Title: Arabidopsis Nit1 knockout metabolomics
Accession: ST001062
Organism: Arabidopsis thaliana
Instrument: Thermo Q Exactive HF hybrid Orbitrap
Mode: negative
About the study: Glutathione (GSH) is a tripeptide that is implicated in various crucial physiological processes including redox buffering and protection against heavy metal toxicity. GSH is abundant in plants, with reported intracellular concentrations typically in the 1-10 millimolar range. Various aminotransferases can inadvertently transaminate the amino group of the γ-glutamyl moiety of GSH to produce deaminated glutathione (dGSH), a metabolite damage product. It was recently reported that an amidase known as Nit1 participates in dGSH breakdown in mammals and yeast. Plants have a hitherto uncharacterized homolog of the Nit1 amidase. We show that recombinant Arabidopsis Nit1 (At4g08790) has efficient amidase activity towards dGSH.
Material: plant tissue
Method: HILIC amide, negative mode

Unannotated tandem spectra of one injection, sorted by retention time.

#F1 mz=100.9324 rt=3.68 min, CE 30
Masse 67.9836 Int. 1
Masse 72.9920 Int. 1
Masse 73.9952 Int. 1
Masse 100.9324 Int. 100

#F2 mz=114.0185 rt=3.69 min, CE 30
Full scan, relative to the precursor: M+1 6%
Masse 55.0755 Int. 6
Masse 55.5486 Int. 5
Masse 67.9742 Int. 5
Masse 77.8258 Int. 5
Masse 87.0076 Int. 100

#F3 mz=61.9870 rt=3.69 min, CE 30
Masse 61.9870 Int. 100

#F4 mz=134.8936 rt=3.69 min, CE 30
Masse 99.9245 Int. 1
Masse 134.8936 Int. 100

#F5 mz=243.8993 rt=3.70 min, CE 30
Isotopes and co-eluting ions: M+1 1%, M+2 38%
Masse 61.9871 Int. 100
Masse 99.9246 Int. 8
Masse 173.9619 Int. 4
Masse 197.9060 Int. 43
Masse 243.8994 Int. 43

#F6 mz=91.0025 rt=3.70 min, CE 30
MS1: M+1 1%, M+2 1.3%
Masse 88.6775 Int. 100

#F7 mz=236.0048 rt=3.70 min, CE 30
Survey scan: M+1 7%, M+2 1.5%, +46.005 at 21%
Masse 61.9871 Int. 100
Masse 142.9972 Int. 4
Masse 173.0083 Int. 5

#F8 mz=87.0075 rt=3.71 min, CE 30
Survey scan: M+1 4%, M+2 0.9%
Masse 54.0443 Int. 4
Masse 72.7455 Int. 4
Masse 87.0076 Int. 100

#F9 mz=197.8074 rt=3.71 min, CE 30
Masse 61.9870 Int. 6
Masse 154.0307 Int. 6
Masse 160.8413 Int. 34
Masse 162.8383 Int. 100
Masse 197.8075 Int. 99

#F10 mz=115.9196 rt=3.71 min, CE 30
Masse 89.0130 Int. 12
Masse 98.0236 Int. 8
Masse 109.8460 Int. 8
Masse 115.9196 Int. 100

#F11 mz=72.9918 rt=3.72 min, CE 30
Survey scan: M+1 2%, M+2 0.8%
Masse 64.8487 Int. 1
Masse 72.9918 Int. 100

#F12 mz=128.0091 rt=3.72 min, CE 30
Masse 64.0252 Int. 12
Masse 82.0286 Int. 45
Masse 101.9321 Int. 10
Masse 128.0107 Int. 100

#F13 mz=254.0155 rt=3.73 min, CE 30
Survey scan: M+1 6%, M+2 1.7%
Masse 61.9871 Int. 100

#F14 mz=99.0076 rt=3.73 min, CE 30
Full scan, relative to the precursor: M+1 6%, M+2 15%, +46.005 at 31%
Masse 71.0126 Int. 100
Masse 99.0076 Int. 10

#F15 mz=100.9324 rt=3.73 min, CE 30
Masse 55.9394 Int. 1
Masse 72.9921 Int. 1
Masse 73.9953 Int. 3
Masse 100.9324 Int. 100

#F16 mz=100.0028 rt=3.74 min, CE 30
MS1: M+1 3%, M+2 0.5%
Masse 72.9918 Int. 100

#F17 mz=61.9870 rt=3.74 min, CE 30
Masse 61.9870 Int. 100

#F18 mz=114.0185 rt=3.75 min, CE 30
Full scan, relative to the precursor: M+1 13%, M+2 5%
Masse 54.9322 Int. 5
Masse 56.5048 Int. 6
Masse 62.1951 Int. 6
Masse 82.5408 Int. 6
Masse 82.5470 Int. 6
Masse 87.0074 Int. 100

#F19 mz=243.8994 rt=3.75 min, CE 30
Masse 61.9870 Int. 100
Masse 99.9246 Int. 14
Masse 173.9618 Int. 8
Masse 197.9059 Int. 42
Masse 243.8994 Int. 43

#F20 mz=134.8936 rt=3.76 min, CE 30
Masse 99.9246 Int. 2
Masse 134.8936 Int. 100

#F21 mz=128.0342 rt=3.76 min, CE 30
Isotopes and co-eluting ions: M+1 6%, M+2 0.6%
Masse 82.0287 Int. 2
Masse 128.0343 Int. 100

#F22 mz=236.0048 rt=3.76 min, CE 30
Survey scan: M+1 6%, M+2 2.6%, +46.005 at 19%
Masse 61.9870 Int. 100
Masse 142.9980 Int. 4
Masse 173.0085 Int. 4

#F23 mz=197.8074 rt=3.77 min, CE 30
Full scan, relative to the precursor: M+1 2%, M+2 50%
Masse 61.9871 Int. 3
Masse 154.0307 Int. 4
Masse 160.8414 Int. 33
Masse 162.8383 Int. 91
Masse 197.8075 Int. 100

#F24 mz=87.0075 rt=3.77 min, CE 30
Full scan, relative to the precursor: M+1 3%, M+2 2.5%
Masse 59.0126 Int. 5
Masse 59.9763 Int. 3
Masse 60.8714 Int. 3
Masse 87.0075 Int. 100

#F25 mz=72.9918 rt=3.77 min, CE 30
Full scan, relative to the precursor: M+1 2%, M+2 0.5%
Masse 72.9918 Int. 100

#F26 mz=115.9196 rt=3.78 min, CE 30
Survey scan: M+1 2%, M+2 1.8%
Masse 115.9196 Int. 100
Masse 116.0242 Int. 35

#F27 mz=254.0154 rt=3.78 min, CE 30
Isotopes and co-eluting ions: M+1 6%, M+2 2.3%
Masse 61.9871 Int. 100

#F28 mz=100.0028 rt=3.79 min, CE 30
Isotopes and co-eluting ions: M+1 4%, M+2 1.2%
Masse 72.9918 Int. 100

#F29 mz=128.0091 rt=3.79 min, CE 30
Masse 82.0287 Int. 56
Masse 128.0091 Int. 100

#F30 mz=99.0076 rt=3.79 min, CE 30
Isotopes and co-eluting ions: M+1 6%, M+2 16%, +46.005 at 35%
Masse 71.0126 Int. 100
Masse 99.0077 Int. 23
